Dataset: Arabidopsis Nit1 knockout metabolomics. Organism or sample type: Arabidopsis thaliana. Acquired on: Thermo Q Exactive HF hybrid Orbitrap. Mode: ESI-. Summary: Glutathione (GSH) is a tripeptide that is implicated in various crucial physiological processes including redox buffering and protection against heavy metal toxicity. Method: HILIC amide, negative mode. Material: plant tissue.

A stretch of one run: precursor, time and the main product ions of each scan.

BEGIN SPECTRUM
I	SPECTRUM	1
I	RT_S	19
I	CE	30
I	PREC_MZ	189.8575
Mass,relative abundance %
61.9871,16
101.9507,3
143.8643,100
161.8749,47
189.8575,15
END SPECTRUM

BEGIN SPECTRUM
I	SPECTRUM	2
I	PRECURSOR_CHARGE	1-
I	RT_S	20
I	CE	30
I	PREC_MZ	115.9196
Mass,relative abundance %
74.6940,23
104.0370,23
115.9198,100
END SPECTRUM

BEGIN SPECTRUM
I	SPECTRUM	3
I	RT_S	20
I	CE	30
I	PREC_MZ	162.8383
Mass,relative abundance %
61.9871,14
162.8384,100
END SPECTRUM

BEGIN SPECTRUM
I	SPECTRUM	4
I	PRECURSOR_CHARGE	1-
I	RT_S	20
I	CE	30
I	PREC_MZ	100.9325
Mass,relative abundance %
59.0125,2
73.0282,2
100.9324,100
END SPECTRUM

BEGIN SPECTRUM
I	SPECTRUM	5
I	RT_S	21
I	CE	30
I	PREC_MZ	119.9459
Mass,relative abundance %
61.9871,100
85.7326,3
107.8137,3
109.6235,3
END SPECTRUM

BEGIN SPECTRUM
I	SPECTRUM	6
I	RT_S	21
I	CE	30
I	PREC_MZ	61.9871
Mass,relative abundance %
61.9870,100
END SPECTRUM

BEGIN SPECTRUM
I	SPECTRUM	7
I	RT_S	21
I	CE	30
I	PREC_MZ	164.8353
Mass,relative abundance %
61.9870,3
121.0285,6
164.8354,100
END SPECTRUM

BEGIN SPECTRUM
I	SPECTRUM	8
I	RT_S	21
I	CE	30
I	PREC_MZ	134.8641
Mass,relative abundance %
67.6592,1
99.7224,1
129.0022,1
134.8644,100
END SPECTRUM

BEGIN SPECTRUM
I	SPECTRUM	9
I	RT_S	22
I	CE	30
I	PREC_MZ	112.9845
Mass,relative abundance %
50.3883,54
61.8217,67
62.5579,78
68.9945,100
83.3699,61
91.9711,58
103.0775,57
END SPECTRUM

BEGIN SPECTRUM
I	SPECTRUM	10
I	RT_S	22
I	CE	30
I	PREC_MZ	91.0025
Mass,relative abundance %
52.3797,100
64.5192,97
END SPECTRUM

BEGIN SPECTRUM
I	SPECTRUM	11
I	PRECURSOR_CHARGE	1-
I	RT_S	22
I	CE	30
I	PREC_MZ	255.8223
Mass,relative abundance %
219.8453,100
255.8220,5
END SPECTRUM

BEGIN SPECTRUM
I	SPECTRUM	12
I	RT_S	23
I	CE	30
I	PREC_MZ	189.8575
Mass,relative abundance %
61.9870,17
101.9507,3
143.8643,100
161.8750,45
189.8578,16
END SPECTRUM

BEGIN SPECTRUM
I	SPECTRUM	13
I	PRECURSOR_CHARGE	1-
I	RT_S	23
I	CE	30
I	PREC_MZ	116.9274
Mass,relative abundance %
57.9185,1
73.0282,5
99.9247,18
116.9275,100
END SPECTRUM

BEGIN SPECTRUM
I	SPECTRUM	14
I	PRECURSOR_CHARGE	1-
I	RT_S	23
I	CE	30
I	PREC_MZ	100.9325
Mass,relative abundance %
59.0126,2
73.0282,2
100.9324,100
END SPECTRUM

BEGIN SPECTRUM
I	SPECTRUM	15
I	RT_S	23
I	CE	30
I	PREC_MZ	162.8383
Mass,relative abundance %
61.9871,14
162.8383,100
END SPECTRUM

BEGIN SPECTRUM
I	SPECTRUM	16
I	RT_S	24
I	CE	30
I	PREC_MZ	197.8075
Mass,relative abundance %
61.9871,4
103.9190,2
123.9007,2
141.9114,5
153.8991,5
160.8413,38
162.8383,97
197.8075,100
END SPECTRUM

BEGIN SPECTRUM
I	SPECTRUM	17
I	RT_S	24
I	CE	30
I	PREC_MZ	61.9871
Mass,relative abundance %
61.9870,100
END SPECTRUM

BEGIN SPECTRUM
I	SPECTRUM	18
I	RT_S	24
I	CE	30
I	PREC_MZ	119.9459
Mass,relative abundance %
61.9871,100
70.0658,3
78.0102,3
119.9464,3
END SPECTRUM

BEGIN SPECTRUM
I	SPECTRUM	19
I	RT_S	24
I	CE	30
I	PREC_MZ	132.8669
Mass,relative abundance %
71.0126,3
72.9915,1
115.0028,6
132.8669,100
END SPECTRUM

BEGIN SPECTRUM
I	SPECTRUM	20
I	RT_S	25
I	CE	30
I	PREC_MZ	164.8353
Mass,relative abundance %
61.9871,3
107.9520,1
121.0282,5
164.8354,100
END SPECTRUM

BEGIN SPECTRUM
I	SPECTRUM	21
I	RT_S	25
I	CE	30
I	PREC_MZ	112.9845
Mass,relative abundance %
51.4774,53
68.9943,100
79.9778,54
95.7612,64
END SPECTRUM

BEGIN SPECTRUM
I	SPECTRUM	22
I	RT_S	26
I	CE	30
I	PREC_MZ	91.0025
Mass,relative abundance %
66.3776,100
74.7273,80
END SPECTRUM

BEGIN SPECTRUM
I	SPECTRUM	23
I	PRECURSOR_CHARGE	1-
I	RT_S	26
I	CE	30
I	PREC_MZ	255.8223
Mass,relative abundance %
219.8452,100
255.8228,5
END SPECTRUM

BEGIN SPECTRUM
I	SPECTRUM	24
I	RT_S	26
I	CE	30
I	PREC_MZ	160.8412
Mass,relative abundance %
73.0281,1
160.8413,100
END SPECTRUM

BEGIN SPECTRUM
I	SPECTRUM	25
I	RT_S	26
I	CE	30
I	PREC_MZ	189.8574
Mass,relative abundance %
61.9871,17
101.9507,3
143.8643,100
161.8750,44
189.8579,15
END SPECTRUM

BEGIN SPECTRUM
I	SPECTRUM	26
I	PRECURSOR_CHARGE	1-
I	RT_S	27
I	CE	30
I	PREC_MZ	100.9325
Mass,relative abundance %
73.0281,1
100.9324,100
END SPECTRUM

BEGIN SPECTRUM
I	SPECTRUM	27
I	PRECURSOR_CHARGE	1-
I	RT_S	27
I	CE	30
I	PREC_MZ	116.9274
Mass,relative abundance %
73.0282,3
99.9246,17
116.9275,100
END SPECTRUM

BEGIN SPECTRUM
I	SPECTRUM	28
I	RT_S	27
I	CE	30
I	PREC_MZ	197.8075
Mass,relative abundance %
61.9871,3
103.9193,2
123.9013,2
141.9115,4
153.8995,4
160.8414,33
162.8383,89
197.8075,100
END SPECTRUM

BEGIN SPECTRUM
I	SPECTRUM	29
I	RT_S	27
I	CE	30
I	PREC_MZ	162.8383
Mass,relative abundance %
61.9870,17
162.8383,100
END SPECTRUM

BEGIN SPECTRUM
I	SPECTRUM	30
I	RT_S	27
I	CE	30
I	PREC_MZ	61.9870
Mass,relative abundance %
61.9870,100
END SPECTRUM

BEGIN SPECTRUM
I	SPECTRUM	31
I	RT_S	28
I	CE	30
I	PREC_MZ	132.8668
Mass,relative abundance %
61.0482,1
71.0125,5
114.8550,1
115.0025,8
132.8668,100
END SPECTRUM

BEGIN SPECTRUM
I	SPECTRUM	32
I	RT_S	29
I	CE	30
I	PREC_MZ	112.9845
Mass,relative abundance %
64.5608,67
68.9945,100
END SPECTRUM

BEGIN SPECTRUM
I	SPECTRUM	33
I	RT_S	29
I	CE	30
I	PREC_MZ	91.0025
Mass,relative abundance %
52.0728,100
65.9488,97
66.8005,91
END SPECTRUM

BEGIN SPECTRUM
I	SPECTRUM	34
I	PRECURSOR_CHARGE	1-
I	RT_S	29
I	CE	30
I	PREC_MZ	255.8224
Mass,relative abundance %
219.8453,100
255.8222,5
END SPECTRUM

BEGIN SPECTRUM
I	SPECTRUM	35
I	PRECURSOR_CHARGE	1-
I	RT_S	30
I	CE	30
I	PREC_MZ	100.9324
Mass,relative abundance %
99.9246,58
100.9031,1
100.9324,100
100.9597,1
END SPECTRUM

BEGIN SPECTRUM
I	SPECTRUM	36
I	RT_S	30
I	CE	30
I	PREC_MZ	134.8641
Mass,relative abundance %
69.8963,1
80.3254,1
89.8502,1
134.8644,100
END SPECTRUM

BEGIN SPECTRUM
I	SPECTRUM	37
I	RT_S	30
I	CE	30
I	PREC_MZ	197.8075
Mass,relative abundance %
61.9870,3
141.9116,3
153.8994,4
160.8413,34
162.8383,88
197.8076,100
END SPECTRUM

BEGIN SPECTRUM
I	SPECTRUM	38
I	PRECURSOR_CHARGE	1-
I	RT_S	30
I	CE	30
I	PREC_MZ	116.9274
Mass,relative abundance %
73.0283,1
99.9247,17
100.0192,1
116.9275,100
END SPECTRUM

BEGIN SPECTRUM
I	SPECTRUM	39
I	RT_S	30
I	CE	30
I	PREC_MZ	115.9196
Mass,relative abundance %
89.0134,22
115.9194,100
END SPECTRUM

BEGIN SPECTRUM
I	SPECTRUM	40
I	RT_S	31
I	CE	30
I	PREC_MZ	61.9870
Mass,relative abundance %
61.9871,100
END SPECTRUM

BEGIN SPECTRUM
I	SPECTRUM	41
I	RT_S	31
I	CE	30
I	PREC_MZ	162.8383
Mass,relative abundance %
61.9871,23
116.9197,1
162.8384,100
END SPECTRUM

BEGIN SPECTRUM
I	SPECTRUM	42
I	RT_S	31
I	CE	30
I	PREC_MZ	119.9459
Mass,relative abundance %
61.9871,100
90.8921,3
116.9277,2
END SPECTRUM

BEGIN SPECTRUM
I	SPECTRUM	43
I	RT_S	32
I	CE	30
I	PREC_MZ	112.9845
Mass,relative abundance %
51.4581,50
56.4875,41
62.0237,39
68.9945,100
74.5175,41
76.9739,48
END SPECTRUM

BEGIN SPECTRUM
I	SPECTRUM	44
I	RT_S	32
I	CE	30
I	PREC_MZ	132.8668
Mass,relative abundance %
71.0126,6
72.9918,2
115.0028,9
132.8668,100
END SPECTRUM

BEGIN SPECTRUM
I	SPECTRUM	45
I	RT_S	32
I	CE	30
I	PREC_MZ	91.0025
Mass,relative abundance %
52.6035,100
53.4364,90
64.7250,77
73.8589,96
83.7783,83
END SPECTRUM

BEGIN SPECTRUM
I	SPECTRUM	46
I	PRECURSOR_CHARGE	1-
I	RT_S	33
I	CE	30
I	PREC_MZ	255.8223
Mass,relative abundance %
219.8453,100
255.8226,4
END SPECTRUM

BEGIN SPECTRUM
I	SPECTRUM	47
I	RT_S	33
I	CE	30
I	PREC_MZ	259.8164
Mass,relative abundance %
221.8423,100
223.8391,64
259.8162,7
END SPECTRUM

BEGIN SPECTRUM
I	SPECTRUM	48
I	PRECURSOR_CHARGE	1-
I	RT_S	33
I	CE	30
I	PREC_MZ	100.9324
Mass,relative abundance %
73.0283,1
100.9324,100
END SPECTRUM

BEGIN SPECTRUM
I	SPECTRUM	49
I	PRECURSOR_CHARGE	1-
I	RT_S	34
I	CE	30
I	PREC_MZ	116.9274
Mass,relative abundance %
73.0285,1
99.9246,19
116.9274,100
END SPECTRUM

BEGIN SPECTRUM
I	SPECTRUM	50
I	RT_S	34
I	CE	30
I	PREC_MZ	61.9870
Mass,relative abundance %
61.9870,100
END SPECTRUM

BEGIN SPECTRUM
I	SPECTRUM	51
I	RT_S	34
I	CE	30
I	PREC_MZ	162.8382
Mass,relative abundance %
61.9870,27
116.9196,1
118.9234,1
162.8384,100
END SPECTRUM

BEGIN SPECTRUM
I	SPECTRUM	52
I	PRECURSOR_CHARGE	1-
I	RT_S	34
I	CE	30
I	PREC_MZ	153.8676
Mass,relative abundance %
57.0094,1
61.9870,3
70.8808,1
153.8678,100
END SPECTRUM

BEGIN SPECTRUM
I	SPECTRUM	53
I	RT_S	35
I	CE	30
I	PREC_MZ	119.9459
Mass,relative abundance %
61.9871,100
91.8863,3
END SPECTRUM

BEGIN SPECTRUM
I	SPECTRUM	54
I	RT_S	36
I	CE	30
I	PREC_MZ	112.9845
Mass,relative abundance %
54.8589,63
57.2223,64
68.9943,100
86.5773,83
END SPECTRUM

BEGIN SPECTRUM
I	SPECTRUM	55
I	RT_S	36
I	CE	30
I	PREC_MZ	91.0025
Mass,relative abundance %
57.3660,93
69.2822,100
END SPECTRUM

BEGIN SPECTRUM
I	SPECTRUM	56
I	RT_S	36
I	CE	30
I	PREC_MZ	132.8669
Mass,relative abundance %
71.0125,3
89.1175,1
115.0023,9
132.8668,100
END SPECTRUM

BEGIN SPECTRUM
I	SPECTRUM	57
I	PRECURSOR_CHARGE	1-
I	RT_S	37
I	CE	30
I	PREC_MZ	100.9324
Mass,relative abundance %
99.9247,58
100.9324,100
100.9596,2
END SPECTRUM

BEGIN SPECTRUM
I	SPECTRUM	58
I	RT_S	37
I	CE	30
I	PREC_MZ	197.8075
Mass,relative abundance %
61.9871,4
141.9121,4
153.8992,4
160.8413,34
162.8383,91
177.9028,2
197.8075,100
END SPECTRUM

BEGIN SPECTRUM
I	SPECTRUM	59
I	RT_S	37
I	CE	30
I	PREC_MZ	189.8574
Mass,relative abundance %
61.9871,20
101.9508,5
143.8642,100
161.8748,47
189.8574,13
END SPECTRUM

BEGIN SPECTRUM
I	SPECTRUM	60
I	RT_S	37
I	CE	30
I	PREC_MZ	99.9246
Mass,relative abundance %
64.4569,1
68.6390,1
97.9308,1
99.9246,100
END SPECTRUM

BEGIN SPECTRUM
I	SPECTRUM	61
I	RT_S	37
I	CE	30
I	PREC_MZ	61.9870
Mass,relative abundance %
61.9870,100
END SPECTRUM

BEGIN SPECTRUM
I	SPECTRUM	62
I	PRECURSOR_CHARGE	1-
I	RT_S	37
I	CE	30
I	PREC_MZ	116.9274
Mass,relative abundance %
73.0282,2
99.9246,18
116.9274,100
END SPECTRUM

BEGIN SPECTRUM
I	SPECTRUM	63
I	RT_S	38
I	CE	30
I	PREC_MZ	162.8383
Mass,relative abundance %
61.9871,26
116.9195,1
118.9232,1
162.8384,100
END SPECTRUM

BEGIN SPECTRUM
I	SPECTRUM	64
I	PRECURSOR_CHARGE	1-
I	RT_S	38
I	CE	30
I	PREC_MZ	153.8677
Mass,relative abundance %
61.9870,3
66.0512,1
82.9136,1
99.0456,1
112.8660,2
119.1014,1
153.8677,100
END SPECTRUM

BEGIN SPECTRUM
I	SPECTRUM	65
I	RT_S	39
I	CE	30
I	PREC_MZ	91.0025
Mass,relative abundance %
54.2086,91
56.4350,83
57.2118,97
58.5913,99
62.2325,89
62.8306,87
64.4792,100
65.8930,90
68.8489,86
74.1577,89
END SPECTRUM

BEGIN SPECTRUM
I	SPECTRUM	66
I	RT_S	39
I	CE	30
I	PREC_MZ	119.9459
Mass,relative abundance %
50.9832,2
51.9810,2
61.9871,100
END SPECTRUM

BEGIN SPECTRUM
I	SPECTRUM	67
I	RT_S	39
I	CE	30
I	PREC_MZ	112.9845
Mass,relative abundance %
59.5600,49
68.9945,100
90.3071,49
97.5580,60
109.6050,50
END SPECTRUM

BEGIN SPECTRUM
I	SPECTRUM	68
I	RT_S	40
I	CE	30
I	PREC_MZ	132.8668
Mass,relative abundance %
71.0127,6
115.0027,10
122.8632,2
132.8669,100
END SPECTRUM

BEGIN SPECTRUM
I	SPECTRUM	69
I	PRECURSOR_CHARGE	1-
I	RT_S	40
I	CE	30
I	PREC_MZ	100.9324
Mass,relative abundance %
54.9186,1
73.0281,1
81.9703,1
100.9324,100
END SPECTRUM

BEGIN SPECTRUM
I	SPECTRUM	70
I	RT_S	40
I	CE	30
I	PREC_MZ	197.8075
Mass,relative abundance %
61.9871,3
141.9115,2
153.8987,4
160.8413,35
162.8383,95
197.8075,100
END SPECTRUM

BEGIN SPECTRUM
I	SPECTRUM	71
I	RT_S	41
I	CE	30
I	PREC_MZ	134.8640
Mass,relative abundance %
50.8267,2
134.8645,100
END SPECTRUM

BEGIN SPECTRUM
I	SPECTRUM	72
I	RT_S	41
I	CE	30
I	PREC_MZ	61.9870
Mass,relative abundance %
61.9870,100
END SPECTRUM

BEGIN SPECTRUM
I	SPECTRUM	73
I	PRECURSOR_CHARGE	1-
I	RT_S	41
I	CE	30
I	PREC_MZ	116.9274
Mass,relative abundance %
73.0284,2
99.9246,18
116.9274,100
END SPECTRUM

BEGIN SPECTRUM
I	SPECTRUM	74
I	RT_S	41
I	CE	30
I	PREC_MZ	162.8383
Mass,relative abundance %
61.9871,25
116.9197,2
162.8385,100
END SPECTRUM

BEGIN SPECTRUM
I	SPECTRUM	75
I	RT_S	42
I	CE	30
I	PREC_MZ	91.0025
Mass,relative abundance %
59.0798,85
60.0595,96
61.3064,100
END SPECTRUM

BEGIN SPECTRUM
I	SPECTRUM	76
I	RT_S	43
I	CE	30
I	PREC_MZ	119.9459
Mass,relative abundance %
56.5990,3
57.5759,3
61.9871,100
88.2211,3
110.7512,3
END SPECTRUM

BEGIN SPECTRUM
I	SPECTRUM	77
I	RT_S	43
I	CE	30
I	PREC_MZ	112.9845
Mass,relative abundance %
61.4517,90
76.7461,82
77.8276,100
END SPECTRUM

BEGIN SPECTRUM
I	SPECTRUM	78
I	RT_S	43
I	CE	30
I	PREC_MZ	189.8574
Mass,relative abundance %
61.9871,19
101.9506,7
143.8643,100
161.8749,44
189.8578,12
END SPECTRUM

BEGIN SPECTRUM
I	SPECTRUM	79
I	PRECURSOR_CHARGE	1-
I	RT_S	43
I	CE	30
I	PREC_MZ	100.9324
Mass,relative abundance %
99.9246,58
100.9038,1
100.9324,100
100.9596,1
END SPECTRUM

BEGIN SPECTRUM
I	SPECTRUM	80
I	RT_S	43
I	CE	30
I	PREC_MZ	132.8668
Mass,relative abundance %
71.0126,6
102.8860,2
115.0024,9
132.8668,100
END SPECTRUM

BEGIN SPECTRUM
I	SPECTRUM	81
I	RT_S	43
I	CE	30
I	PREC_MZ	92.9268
Mass,relative abundance %
52.9453,17
54.0762,16
92.9268,100
END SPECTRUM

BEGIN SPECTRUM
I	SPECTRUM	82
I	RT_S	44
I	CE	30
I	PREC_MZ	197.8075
Mass,relative abundance %
61.9871,4
141.9121,3
153.8996,3
160.8414,34
162.8384,88
197.8076,100
END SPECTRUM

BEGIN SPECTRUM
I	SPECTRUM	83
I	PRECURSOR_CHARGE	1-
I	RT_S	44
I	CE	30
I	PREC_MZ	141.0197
Mass,relative abundance %
65.0132,15
114.0087,100
141.0195,81
END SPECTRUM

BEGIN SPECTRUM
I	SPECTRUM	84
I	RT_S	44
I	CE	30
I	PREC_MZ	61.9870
Mass,relative abundance %
61.9870,100
END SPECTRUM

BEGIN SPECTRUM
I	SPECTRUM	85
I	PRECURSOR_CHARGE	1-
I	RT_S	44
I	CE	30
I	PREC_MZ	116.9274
Mass,relative abundance %
73.0281,1
99.9246,17
116.9274,100
END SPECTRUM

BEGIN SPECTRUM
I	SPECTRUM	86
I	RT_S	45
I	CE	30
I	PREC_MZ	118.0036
Mass,relative abundance %
65.9971,12
100.9249,4
118.0036,100
END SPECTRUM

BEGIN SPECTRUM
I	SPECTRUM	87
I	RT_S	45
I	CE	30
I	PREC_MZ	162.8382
Mass,relative abundance %
61.9870,29
116.9195,2
162.8383,100
END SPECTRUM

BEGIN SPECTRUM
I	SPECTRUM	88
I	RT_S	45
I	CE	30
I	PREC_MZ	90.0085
Mass,relative abundance %
90.0085,100
END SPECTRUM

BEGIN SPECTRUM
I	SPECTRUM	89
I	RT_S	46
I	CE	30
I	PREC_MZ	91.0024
Mass,relative abundance %
82.0613,3
91.0055,100
END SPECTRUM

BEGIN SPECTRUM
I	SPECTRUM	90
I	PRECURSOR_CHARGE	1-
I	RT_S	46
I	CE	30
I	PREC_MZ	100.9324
Mass,relative abundance %
84.9497,1
100.9325,100
END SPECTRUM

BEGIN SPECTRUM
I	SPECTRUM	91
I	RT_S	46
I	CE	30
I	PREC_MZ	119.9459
Mass,relative abundance %
53.1293,3
61.9871,100
85.2686,3
116.9270,3
END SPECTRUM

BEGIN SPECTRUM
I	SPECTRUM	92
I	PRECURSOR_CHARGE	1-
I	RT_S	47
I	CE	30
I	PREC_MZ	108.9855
Mass,relative abundance %
81.9745,100
108.9855,16
END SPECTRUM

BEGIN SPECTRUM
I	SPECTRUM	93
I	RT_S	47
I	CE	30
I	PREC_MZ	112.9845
Mass,relative abundance %
64.5456,99
65.7709,93
70.3057,95
87.6729,86
111.2799,100
END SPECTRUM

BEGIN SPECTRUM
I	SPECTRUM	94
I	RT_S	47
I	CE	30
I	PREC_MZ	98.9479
Mass,relative abundance %
82.9529,5
98.9478,100
END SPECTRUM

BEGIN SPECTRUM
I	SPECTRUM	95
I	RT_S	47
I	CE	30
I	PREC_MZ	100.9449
Mass,relative abundance %
84.9500,5
100.9450,100
END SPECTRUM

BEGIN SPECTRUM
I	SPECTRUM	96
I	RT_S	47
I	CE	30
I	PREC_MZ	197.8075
Mass,relative abundance %
160.8414,36
162.8383,100
197.8076,99
END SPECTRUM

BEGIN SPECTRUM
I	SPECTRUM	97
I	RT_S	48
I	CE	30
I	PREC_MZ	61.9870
Mass,relative abundance %
61.9871,100
END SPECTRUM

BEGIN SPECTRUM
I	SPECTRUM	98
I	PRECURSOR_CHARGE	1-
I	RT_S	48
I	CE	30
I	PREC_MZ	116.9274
Mass,relative abundance %
73.0282,1
90.0086,20
99.9247,18
116.9275,100
END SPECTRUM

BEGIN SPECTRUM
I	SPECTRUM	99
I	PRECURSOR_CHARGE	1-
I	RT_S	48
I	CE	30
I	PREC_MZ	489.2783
Mass,relative abundance %
283.1107,100
489.2779,3
END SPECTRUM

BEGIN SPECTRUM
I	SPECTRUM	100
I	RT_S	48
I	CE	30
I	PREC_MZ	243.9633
Mass,relative abundance %
61.9870,82
98.9480,100
153.1995,6
197.9056,27
202.0275,8
223.8388,9
END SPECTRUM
